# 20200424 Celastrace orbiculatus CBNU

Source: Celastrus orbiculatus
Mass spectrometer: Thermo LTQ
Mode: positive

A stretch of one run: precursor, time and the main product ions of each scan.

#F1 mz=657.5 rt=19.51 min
top: 639.6. mid: 613.6,621.6,513.2,595.6,443.4,433.5,603.5,531.5,425.5,277.3,389.4,547.5,449.4,245.1. low: 471.7,495.6,451.4.

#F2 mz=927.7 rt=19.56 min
top: 909.8. high: 713.7,639.6. mid: 621.6,515.4,657.7,531.4. low: 699.5,449.6,425.1.

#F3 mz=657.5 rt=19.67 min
top: 639.6. mid: 621.7,429.5,449.5,443.3,381.4,613.5. low: 603.3,595.6,415.7,425.3,451.4.

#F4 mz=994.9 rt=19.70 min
top: 657.5,639.6,927.7,909.8. high: 449.3,713.6,621.6. mid: 945.6,443.4,515.5,531.4,603.6,429.4,331.3,425.4. low: 595.6,671.5,891.8.

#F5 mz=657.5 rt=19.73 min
top: 639.7. high: 621.6. mid: 449.4,247.0,329.3,331.3,613.5,429.4,487.6,265.0,275.3,583.5,393.3,595.6,497.5,321.0,371.4,251.2.

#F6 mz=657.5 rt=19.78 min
top: 639.7. mid: 621.5,443.4,595.6,449.5,389.5,489.4,513.5,469.5,319.5,613.4. low: 429.5,531.6.

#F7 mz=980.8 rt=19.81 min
top: 657.5,913.7,639.5,895.7. high: 449.4,699.7,621.5. mid: 931.8,515.5,431.4,443.5,603.5,429.4,531.4. low: 595.6,587.5.

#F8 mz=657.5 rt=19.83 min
top: 639.6. mid: 443.4,621.7,603.5,469.4,429.5,425.6,513.4,449.3,577.6,595.5. low: 471.4,531.7,257.3,389.4,415.6.

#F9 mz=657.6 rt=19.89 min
top: 639.5. mid: 621.5,429.5,425.3,449.5,595.6,603.5,565.6,331.3,443.5,613.3,469.4,301.3,475.4,253.4. low: 495.6,401.5.

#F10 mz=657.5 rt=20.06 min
top: 639.5. mid: 577.8,621.7,443.5,449.5,429.4,411.3,415.2,613.6,513.3,469.4,425.4,227.2. low: 261.2,597.4,453.5,195.2,387.4.

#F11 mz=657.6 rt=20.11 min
top: 639.5. mid: 621.6,449.4,595.5,425.4,443.5,513.5,411.5,455.5. low: 371.3,329.3,387.5,613.7,603.6.

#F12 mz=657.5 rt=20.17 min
top: 639.6. mid: 621.7,429.4,395.2,267.0,613.6,595.6,443.5,469.3,603.5,427.5,451.5,307.4. low: 449.4,331.3,253.5,411.5.

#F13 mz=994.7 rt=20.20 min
top: 657.5,927.7,639.6,909.8. high: 713.7,449.3,621.6. mid: 945.7,595.7,443.4,603.6,429.4,431.4,515.5,425.5,671.6,497.4. low: 601.5.

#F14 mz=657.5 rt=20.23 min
top: 639.6. high: 621.4. mid: 429.3,603.7,513.6,443.4,613.6,455.5,469.5,449.3. low: 595.6,217.1,577.7,411.2,369.2,331.3.

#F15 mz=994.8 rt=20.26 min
top: 657.5,927.7,639.5,909.8. high: 449.3,713.7,621.6. mid: 945.7,431.3,443.5,531.5,429.4,595.6,515.5,331.3. low: 671.6,891.8,603.5.

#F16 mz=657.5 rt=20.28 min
top: 639.6. mid: 449.3,621.6,429.4,389.3,595.7,443.3,469.3,431.2,425.3. low: 343.5,427.4,331.2,303.4,541.5,513.5.

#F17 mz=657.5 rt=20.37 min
top: 639.6. mid: 621.7,425.5,449.4,487.5,443.4,469.3,313.3,613.5,577.9,429.6. low: 331.3,451.6,547.6,295.0.

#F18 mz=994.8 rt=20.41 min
top: 927.8,657.6,639.5,909.7. high: 713.7,449.3,621.6. mid: 515.3,945.8,431.4,443.5,603.5,429.5,451.4,595.6,531.3. low: 891.8,331.4.

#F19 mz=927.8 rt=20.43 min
top: 909.8. high: 713.6. mid: 639.7,425.5,657.7,621.5,449.4. low: 517.8.

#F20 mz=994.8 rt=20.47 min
top: 657.6,927.8,639.6,909.8. high: 713.7,449.3,621.6. mid: 515.6,595.5,945.8,431.4,429.6,603.6,331.3,443.5,531.6. low: 689.6,451.4.

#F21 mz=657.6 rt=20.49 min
top: 639.6. mid: 449.4,603.7,487.5,613.8,319.4,621.6,425.5,527.6,289.4,405.4,445.3,443.5. low: 389.4.

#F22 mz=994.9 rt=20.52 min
top: 657.5,927.7,639.6,909.7. high: 449.4,621.6,713.6. mid: 945.8,671.6,513.4,497.5,515.4,531.4,431.4. low: 443.4,892.0,429.5,425.4.

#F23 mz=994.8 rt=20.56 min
top: 639.5,657.5,927.8,909.7. high: 449.4,713.7,621.6. mid: 945.7,515.4,595.6,429.4,451.5,425.4,603.7,443.4,497.5,331.3. low: 431.3.

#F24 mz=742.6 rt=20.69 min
top: 657.5,675.6. high: 449.4. mid: 639.6,461.4,621.6.

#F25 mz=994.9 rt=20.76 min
top: 657.5,927.7,639.6,909.8. high: 449.3,621.6,713.6. mid: 945.8,429.3,515.4,891.8,595.7,603.6,731.7,601.5,431.4,513.6,443.5.

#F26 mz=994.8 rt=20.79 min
top: 657.5,639.5,927.7,909.7. high: 449.4,713.7,621.5. mid: 603.6,431.5,945.7,443.5,515.4,331.2,429.5,513.3,389.4. low: 595.7,497.5.

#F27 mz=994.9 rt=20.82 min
top: 657.6,639.6,927.7,909.7. high: 713.5,449.3,621.5. mid: 515.4,945.7,671.7,443.3,425.5,513.4,429.4. low: 531.4,431.3,601.5.

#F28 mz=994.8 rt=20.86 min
top: 657.5,639.6,927.8,909.7. high: 449.4,713.6,621.6. mid: 945.8,431.3,595.6,425.4,429.4,389.4,443.4. low: 531.6,515.5,699.6,603.6.

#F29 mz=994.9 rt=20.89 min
top: 657.5,927.8,639.5. high: 909.7,713.7,449.3,621.5. mid: 515.5,497.4,531.3,945.6,429.4,443.4,431.4,926.9. low: 331.2,405.4,513.6.

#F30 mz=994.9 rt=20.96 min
top: 657.6,927.8,639.5,909.8. high: 449.4,713.6,621.6. mid: 945.7,443.4,515.5,513.6,603.6,653.4,891.6,533.4,601.4,431.4. low: 577.8.
